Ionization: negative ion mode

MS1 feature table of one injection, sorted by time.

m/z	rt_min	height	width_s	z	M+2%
868.191	3.66	5.0e4	27	-	-
192.067	3.66	3.8e4	23	-	-
155.072	3.68	4.7e4	27	-	-
975.217	3.71	6.1e4	29	-	-
869.189	3.74	1.0e5	31	1	-
112.012	3.74	7.4e4	75	-	-
193.025	3.74	4.3e4	62	-	-
137.025	3.74	4.1e4	9	-	-
347.027	3.75	3.0e5	57	-	-
351.058	3.75	8.7e4	29	1	-
555.067	3.75	4.0e4	28	-	-
123.057	3.76	2.2e5	66	-	-
274.057	3.76	4.2e4	48	-	-
210.983	3.76	3.9e4	15	-	-
459.058	3.78	1.1e5	30	-	-
115.040	3.79	1.1e5	45	-	-
473.073	3.79	8.0e4	29	1	-
145.021	3.79	4.1e4	11	-	-
246.034	3.79	4.0e4	17	-	-
960.205	3.81	1.2e5	36	-	-
962.204	3.81	9.1e4	33	1	-
469.074	3.81	8.4e4	36	-	-
491.084	3.81	8.3e4	37	-	-
145.010	3.81	6.6e4	38	-	-
337.042	3.81	5.4e4	26	-	-
996.274	3.81	4.7e4	12	-	-
129.016	3.81	4.6e4	14	-	-
977.174	3.81	4.5e4	28	-	-
164.029	3.81	4.4e4	36	-	-
458.061	3.81	4.1e4	24	-	-
245.031	3.84	3.1e5	25	-	-
153.067	3.84	2.5e5	43	-	-
943.191	3.84	1.3e5	30	1	-
573.077	3.84	1.1e5	33	-	-
795.150	3.84	9.5e4	34	-	-
857.178	3.84	6.9e4	30	-	-
572.080	3.84	5.7e4	30	-	-
447.058	3.84	4.5e4	27	-	-
789.554	3.84	4.1e4	7	-	-
201.089	3.84	3.8e4	6	-	-
885.558	3.86	1.0e5	51	1	-
836.166	3.86	5.6e4	30	-	-
225.052	3.89	8.6e4	17	-	-
155.083	3.89	8.0e4	22	-	-
809.165	3.89	3.9e4	15	-	-
293.998	3.89	3.9e4	18	-	-
129.031	3.91	2.8e5	45	-	-
854.177	3.91	2.5e5	28	-	-
134.061	3.91	1.2e5	27	-	-
145.010	3.91	4.7e4	6	-	-
855.174	3.94	5.3e5	28	1	-
961.201	3.94	2.7e5	33	-	-
179.055	3.94	1.9e5	30	-	-
837.164	3.94	1.2e5	28	1	-
208.986	3.94	1.1e5	68	-	-
163.016	3.94	9.9e4	16	-	-
942.194	3.94	7.4e4	25	-	-
890.246	3.94	4.3e4	15	-	-
748.149	3.96	4.1e5	21	-	-
199.025	3.96	5.6e4	46	-	-
871.147	3.96	5.5e4	16	-	-
562.088	3.96	5.1e4	39	-	-
213.052	3.96	4.7e4	39	-	-
309.047	3.96	4.6e4	21	-	-
189.052	3.96	4.2e4	13	-	-
467.122	3.98	2.0e5	45	-	-
469.067	3.98	8.6e4	37	-	-
154.999	3.98	3.1e5	179	-	-
177.041	3.98	2.1e5	43	-	-
195.042	3.98	1.5e5	22	-	-
177.031	3.98	8.7e4	24	-	-
224.045	3.98	6.4e4	16	-	-
134.048	3.98	6.1e4	21	-	-
363.052	3.98	5.8e4	31	-	-
348.030	3.98	4.7e4	57	-	-
750.149	4.01	3.0e5	21	1	-
141.067	4.01	3.0e5	19	-	-
219.015	4.01	3.0e5	22	-	-
142.999	4.01	2.5e5	27	-	-
255.063	4.01	1.4e5	59	-	-
294.994	4.01	1.1e5	42	-	-
901.177	4.01	8.0e4	27	-	-
747.150	4.01	7.1e4	19	-	-
956.246	4.01	6.9e4	25	-	-
131.024	4.01	6.5e4	60	-	-
504.105	4.01	5.7e4	45	-	-
261.062	4.01	5.6e4	28	-	-
126.020	4.01	5.2e4	80	-	-
308.063	4.01	5.0e4	24	-	-
963.205	4.01	4.2e4	9	-	-
261.026	4.01	4.2e4	22	-	-
98.967	4.01	4.1e4	19	-	-
695.116	4.01	4.0e4	30	-	-
206.031	4.01	3.9e4	7	-	-
341.100	4.01	3.9e4	33	-	-
335.044	4.03	2.0e5	13	1	-
477.101	4.03	1.1e5	21	-	-
334.047	4.03	5.5e4	15	-	-
495.098	4.03	5.1e4	31	1	-
505.101	4.03	2.4e5	48	-	-
891.244	4.03	9.2e4	30	-	-
105.008	4.03	8.5e4	27	-	-
997.272	4.03	8.4e4	28	-	-
103.031	4.03	5.1e4	25	-	-
714.128	4.03	4.1e4	18	-	-
742.543	4.03	4.1e4	31	-	-
869.581	4.03	3.9e4	15	-	-
478.103	4.05	6.3e4	98	1	-
83.025	4.06	4.7e4	52	-	-
506.105	4.08	4.7e4	24	-	-
291.037	4.08	4.2e4	30	-	-
104.007	4.08	3.0e5	33	-	-
713.126	4.08	1.8e5	21	-	-
607.096	4.08	1.3e5	21	-	-
215.057	4.08	5.9e4	13	-	-
409.028	4.08	5.4e4	15	-	-
85.005	4.08	5.0e4	7	-	-
224.057	4.08	4.3e4	19	-	-
215.068	4.11	2.3e5	22	-	-
153.991	4.11	7.2e4	33	-	-
102.976	4.11	6.2e4	16	-	-
157.015	4.13	9.0e4	27	-	-
289.102	4.13	7.8e4	14	-	-
393.086	4.13	7.0e4	24	-	-
145.010	4.13	5.6e4	10	-	-
712.129	4.13	5.1e4	15	-	-
185.155	4.13	5.0e4	10	-	-
333.092	4.16	1.4e5	57	1	-
192.049	4.16	1.4e5	55	-	-
117.015	4.16	8.3e4	10	-	-
792.546	4.16	5.4e4	10	-	-
608.099	4.16	4.7e4	18	-	-
655.138	4.18	6.4e4	18	-	-
837.125	4.18	5.4e4	18	-	-
168.031	4.18	4.4e4	15	-	-
313.038	4.21	3.0e5	33	-	-
132.930	4.21	5.1e4	6	-	-
185.082	4.21	4.0e4	6	-	-
681.099	4.23	6.2e4	24	1	-
553.086	4.23	2.3e5	28	1	-
312.042	4.23	1.1e5	24	-	-
699.130	4.23	8.0e4	21	-	-
374.043	4.23	7.2e4	33	-	-
114.937	4.23	4.6e4	19	-	-
243.052	4.26	2.3e5	34	-	-
288.045	4.26	1.1e5	29	-	-
552.089	4.26	9.4e4	7	-	-
89.047	4.26	9.2e4	10	-	-
404.053	4.26	6.8e4	8	-	-
466.089	4.26	6.2e4	36	-	-
199.073	4.26	4.5e4	10	-	-
137.025	4.26	4.4e4	12	-	-
115.071	4.28	9.4e4	22	-	-
575.070	4.28	5.4e4	25	-	-
314.041	4.28	4.5e4	33	-	-
252.023	4.28	4.3e4	6	-	-
406.054	4.28	4.1e4	28	-	-
109.041	4.28	4.1e4	6	-	-
74.001	4.31	1.8e5	33	-	-
338.973	4.31	4.2e4	6	-	-
88.988	4.33	1.1e5	18	-	-
329.014	4.33	9.0e4	27	-	-
334.084	4.33	6.9e4	29	-	-
886.560	4.33	5.3e4	21	-	-
420.033	4.33	4.8e4	16	-	-
698.133	4.33	4.8e4	21	-	-
244.055	4.33	4.2e4	6	-	-
900.179	4.33	4.1e4	7	-	-
117.016	4.36	1.7e5	9	-	-
72.017	4.36	1.3e5	37	-	-
254.031	4.36	4.6e4	28	-	-
112.004	4.36	3.8e4	7	-	-
110.976	4.38	8.7e4	19	-	-
121.041	4.38	6.0e4	9	-	-
477.053	4.41	4.7e5	26	1	-
406.069	4.41	4.0e5	27	-	-
218.104	4.41	3.6e5	48	-	-
150.049	4.41	3.1e5	40	-	-
375.039	4.41	2.9e5	37	1	-
381.032	4.41	2.7e5	40	-	-
335.080	4.41	2.7e5	28	-	-
435.060	4.41	2.7e5	43	-	-
467.086	4.41	2.5e5	33	-	-
419.029	4.41	2.5e5	20	-	-
365.054	4.41	2.3e5	23	1	-
405.049	4.41	2.2e5	52	-	-
388.022	4.41	2.2e5	20	-	-
405.086	4.41	2.1e5	25	-	-
517.065	4.41	2.0e5	23	1	-
433.025	4.41	2.0e5	34	-	-
117.015	4.41	1.9e5	10	-	-
378.074	4.41	1.8e5	24	-	-
306.089	4.41	1.7e5	21	-	-
394.053	4.41	1.3e5	21	-	-
116.987	4.41	1.2e5	10	-	-
221.020	4.41	1.2e5	31	-	-
378.058	4.41	1.0e5	9	-	-
227.020	4.41	1.0e5	18	-	-
303.054	4.41	9.2e4	21	-	-
788.551	4.41	9.1e4	19	-	-
